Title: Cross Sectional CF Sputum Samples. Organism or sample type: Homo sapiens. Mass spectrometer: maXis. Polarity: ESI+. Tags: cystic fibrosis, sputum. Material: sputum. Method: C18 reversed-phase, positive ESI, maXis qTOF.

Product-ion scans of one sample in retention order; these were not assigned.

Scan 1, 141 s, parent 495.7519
mz,intensity
495.752,151
493.233,141
418.712,224
370.177,189
289.138,148
252.117,243
203.087,152
191.100,129
188.048,221
181.039,146
155.055,587
129.071,184
127.058,999
110.035,148

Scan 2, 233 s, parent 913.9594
mz,intensity
910.396,438
909.414,421
854.585,449
837.631,387
771.432,634
641.401,528
575.256,387
528.293,455
483.272,421
433.782,410
409.267,404
302.131,847
229.135,999
225.958,393

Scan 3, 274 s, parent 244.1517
mz,intensity
244.149,571
189.085,100
172.052,348
160.048,227
159.043,999
154.073,93
153.043,97
148.091,93
145.988,113
132.014,106
130.033,253
122.855,95
112.946,100
57.978,103

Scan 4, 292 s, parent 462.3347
mz,intensity
409.311,121
289.274,139
283.266,416
282.263,999
265.256,195
264.251,554
252.247,129
249.166,129
125.037,119
123.083,133
115.984,121
107.051,133
105.040,117
95.047,174

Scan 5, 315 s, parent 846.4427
mz,intensity
807.995,42
524.270,44
438.187,132
437.185,999
415.202,87
281.123,76
184.051,94
135.058,42
119.055,135

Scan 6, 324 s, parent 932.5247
mz,intensity
520.322,69
519.319,372
518.317,999
460.248,59
459.242,218
146.956,52

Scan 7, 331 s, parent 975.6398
mz,intensity
544.327,167
522.349,379
518.316,87
499.338,53
497.338,327
496.426,61
496.392,72
496.333,999
478.323,52
454.284,67
313.255,58
185.052,71
184.050,382
175.894,55

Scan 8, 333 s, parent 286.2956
mz,intensity
286.294,122
269.289,229
268.284,999
268.163,102
213.077,116
176.964,112
154.916,121
147.091,116
145.089,102
139.006,110
106.053,105
97.063,135
89.031,102
88.038,110

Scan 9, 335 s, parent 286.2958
mz,intensity
269.286,235
268.283,999
257.887,103
210.907,125
196.032,98
188.903,101
187.906,129
175.040,130
167.892,110
128.030,100
118.891,112
107.049,94
95.048,98
91.018,129

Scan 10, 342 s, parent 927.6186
mz,intensity
923.023,108
544.328,74
531.362,64
530.342,78
508.365,91
471.287,61
466.311,67
465.394,63
465.311,484
464.307,999
447.302,105
446.300,64
310.304,65
292.286,106

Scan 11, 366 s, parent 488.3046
mz,intensity
488.310,110
472.469,73
447.423,76
447.267,136
446.265,145
445.259,999
427.247,105
365.288,151
338.335,108
226.238,104
194.980,106
177.969,94
176.971,333
120.935,198

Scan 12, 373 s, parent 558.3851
mz,intensity
558.385,217
501.317,164
500.366,122
500.314,311
499.310,999
497.295,270
298.157,121
250.917,119
205.175,119
197.055,185
155.083,138
146.955,168
104.073,609
86.017,147

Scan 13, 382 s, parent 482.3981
mz,intensity
480.544,999
478.346,115
364.422,122
342.294,140
326.330,115
299.049,195
292.200,117
283.166,216
256.246,120
225.031,227
197.016,117
134.059,113
133.054,299
85.065,120

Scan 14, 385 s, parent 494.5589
mz,intensity
494.560,999
492.540,51
435.262,41
413.332,56
367.168,44
278.032,69
276.307,51
270.298,46
243.249,50
242.268,48
212.209,42
184.045,42
101.035,46
86.062,51

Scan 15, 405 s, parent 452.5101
mz,intensity
452.511,999
449.297,62
424.443,62
406.391,61
323.114,66
299.126,64
280.131,69
212.214,68
203.893,64
187.016,238
136.017,73
133.035,74
88.044,76
56.950,71

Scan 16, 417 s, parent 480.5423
mz,intensity
480.543,999
478.526,66
395.178,30
256.255,49
254.257,34
242.271,33
241.197,62
229.225,32
227.179,30
214.217,33
209.092,30
118.922,32
109.042,31
85.063,48

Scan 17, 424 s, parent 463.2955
mz,intensity
463.291,422
460.415,290
443.676,260
404.092,269
242.263,999
239.173,299
177.091,282
174.116,321
141.135,251
141.026,348
132.023,255
116.072,251
95.048,467
75.880,277

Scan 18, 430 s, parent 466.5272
mz,intensity
466.528,999
464.517,15
464.445,23
463.203,16
443.961,15
415.306,17
394.412,18
343.288,16
271.304,16
270.305,23
256.246,21
242.266,45
184.126,16
85.069,17

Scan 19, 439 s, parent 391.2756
mz,intensity
391.273,79
266.119,80
250.125,73
243.076,67
167.010,68
149.998,321
148.996,999
148.903,69
120.995,71
107.055,80
86.060,89
82.963,69
80.909,69
58.929,72

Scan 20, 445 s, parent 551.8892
mz,intensity
537.506,796
509.543,962
508.537,731
494.584,629
265.153,602
221.799,602
177.107,796
177.086,897
173.089,648
165.098,675
144.052,638
133.056,999
125.102,592
102.029,823

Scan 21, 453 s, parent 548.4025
mz,intensity
548.405,205
531.387,47
530.391,71
475.362,53
474.360,128
395.398,88
394.395,465
378.389,77
377.386,277
376.384,999
298.356,47
211.109,43
154.984,122
83.044,42
